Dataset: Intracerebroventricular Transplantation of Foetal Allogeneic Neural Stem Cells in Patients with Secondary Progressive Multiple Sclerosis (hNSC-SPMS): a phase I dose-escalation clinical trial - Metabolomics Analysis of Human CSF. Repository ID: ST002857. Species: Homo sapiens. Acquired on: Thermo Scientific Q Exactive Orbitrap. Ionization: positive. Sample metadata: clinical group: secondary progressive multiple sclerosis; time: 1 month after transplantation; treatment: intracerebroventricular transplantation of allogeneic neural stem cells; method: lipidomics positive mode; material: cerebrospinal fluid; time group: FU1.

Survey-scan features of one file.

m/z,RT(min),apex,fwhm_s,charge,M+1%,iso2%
308.0256,1.89,2.3e5,11,-,-,-
253.0164,1.89,2.3e5,6,-,-,-
177.1249,1.89,2.2e5,7,-,-,-
134.6393,1.89,2.2e5,7,-,-,-
252.0347,1.89,2.1e5,12,-,-,-
345.0674,1.89,2.1e5,12,-,-,-
329.0354,1.89,2.0e5,12,-,-,-
193.0502,1.89,2.0e5,5,-,-,-
268.0890,1.89,2.0e5,9,-,-,-
290.0583,1.89,2.0e5,7,-,-,-
235.1178,1.89,2.0e5,5,-,-,-
520.0487,1.89,1.9e5,5,-,-,-
271.0657,1.89,1.9e5,9,-,-,-
194.0298,1.89,1.8e5,5,-,-,-
152.0235,1.89,1.8e5,7,-,-,-
170.0341,1.89,1.7e5,6,-,-,-
265.0189,1.89,1.7e5,6,-,-,-
345.1015,1.89,1.6e5,5,-,-,-
324.9864,1.89,1.6e5,10,-,-,-
286.0090,1.89,1.6e5,7,-,-,-
327.1470,1.89,1.5e5,11,-,-,-
342.0175,1.89,1.4e5,15,-,-,-
339.0390,1.89,1.3e5,6,-,-,-
579.0715,1.89,1.3e5,7,-,-,-
178.4752,1.89,1.3e5,6,-,-,-
354.2845,1.89,1.3e5,55,-,-,-
463.4129,1.89,1.2e5,7,-,-,-
438.3787,1.89,1.2e5,16,-,-,-
273.0273,1.89,1.1e5,5,-,-,-
438.6129,1.89,1.1e5,8,-,-,-
176.9848,1.89,1.1e5,8,-,-,-
194.0473,1.89,9.5e4,6,-,-,-
254.1275,1.89,8.7e4,10,-,-,-
248.9822,1.89,8.0e4,8,-,-,-
255.1252,1.89,7.8e4,9,-,-,-
519.0515,1.89,7.6e4,6,-,-,-
187.1440,1.89,5.1e4,16,-,-,-
238.0779,1.91,2.3e5,9,-,-,-
303.0550,1.91,2.0e5,9,-,-,-
208.0398,1.91,1.6e5,11,-,-,-
295.1752,1.91,1.6e5,7,-,-,-
147.0624,1.91,1.6e5,15,-,-,-
153.0032,1.91,1.5e5,6,-,-,-
375.0768,1.91,1.5e5,13,-,-,-
344.0877,1.91,1.3e5,12,-,-,-
153.0208,1.91,1.3e5,7,-,-,-
580.0711,1.91,1.2e5,6,-,-,-
158.9724,1.91,1.0e5,57,-,-,-
482.4046,1.91,1.0e5,18,-,-,-
248.9877,1.91,9.1e4,10,-,-,-
308.1160,1.91,8.3e4,11,-,-,-
263.1338,1.91,7.2e4,79,-,-,-
541.1243,1.93,2.6e5,10,-,-,-
542.1220,1.93,2.1e5,6,-,-,-
500.1286,1.93,1.9e5,6,-,-,-
433.0838,1.93,1.7e5,9,-,-,-
352.3201,1.93,8.5e4,10,-,-,-
545.0797,1.93,7.7e4,7,-,-,-
709.1475,1.95,2.5e5,5,1,44,-
746.2197,1.95,2.1e5,5,-,-,-
747.2167,1.95,2.0e5,5,-,-,-
725.1215,1.95,1.9e5,5,-,-,-
343.0142,1.95,8.3e4,6,-,-,-
401.0754,1.98,3.1e5,10,1,27,-
605.1781,1.98,3.1e5,5,1,56,-
561.0962,1.98,2.8e5,5,-,-,-
382.0436,1.98,2.6e5,6,-,-,-
507.1564,1.98,2.2e5,6,-,-,-
523.0690,1.98,2.1e5,5,-,-,-
239.0760,1.98,1.6e5,9,-,-,-
433.0471,1.98,1.5e5,5,-,-,-
344.9765,1.98,1.3e5,5,-,-,-
444.3800,1.98,1.3e5,7,-,-,-
419.0850,1.98,1.3e5,11,-,-,-
415.3413,1.98,1.2e5,5,-,-,-
627.1597,1.98,1.1e5,5,-,-,-
357.2999,1.98,9.8e4,11,-,-,-
361.0069,1.98,8.9e4,6,-,-,-
358.0494,1.98,8.7e4,13,-,-,-
589.3276,2.00,2.5e5,5,-,-,-
491.1255,2.00,1.9e5,10,-,-,-
471.0596,2.00,1.5e5,7,-,-,-
448.1850,2.00,1.4e5,4,-,-,-
616.1205,2.00,1.2e5,9,-,-,-
636.1277,2.00,9.7e4,5,-,-,-
595.1373,2.02,1.6e5,10,-,-,-
420.3311,2.02,6.0e4,9,-,-,-
392.1095,2.04,1.0e5,6,-,-,-
496.4206,2.04,8.4e4,7,-,-,-
341.3052,2.06,9.3e4,35,-,-,-
563.0902,2.08,1.8e5,9,-,-,-
310.3103,2.08,1.4e5,9,-,-,-
564.0912,2.08,1.2e5,7,-,-,-
452.3942,2.08,8.8e4,13,-,-,-
479.3198,2.08,8.3e4,10,-,-,-
244.1027,2.08,7.8e4,13,-,-,-
341.0050,2.08,7.0e4,20,-,-,-
225.1594,2.08,6.9e4,15,-,-,-
279.1479,2.08,5.8e4,11,-,-,-
204.1592,2.08,4.3e4,5,-,-,-
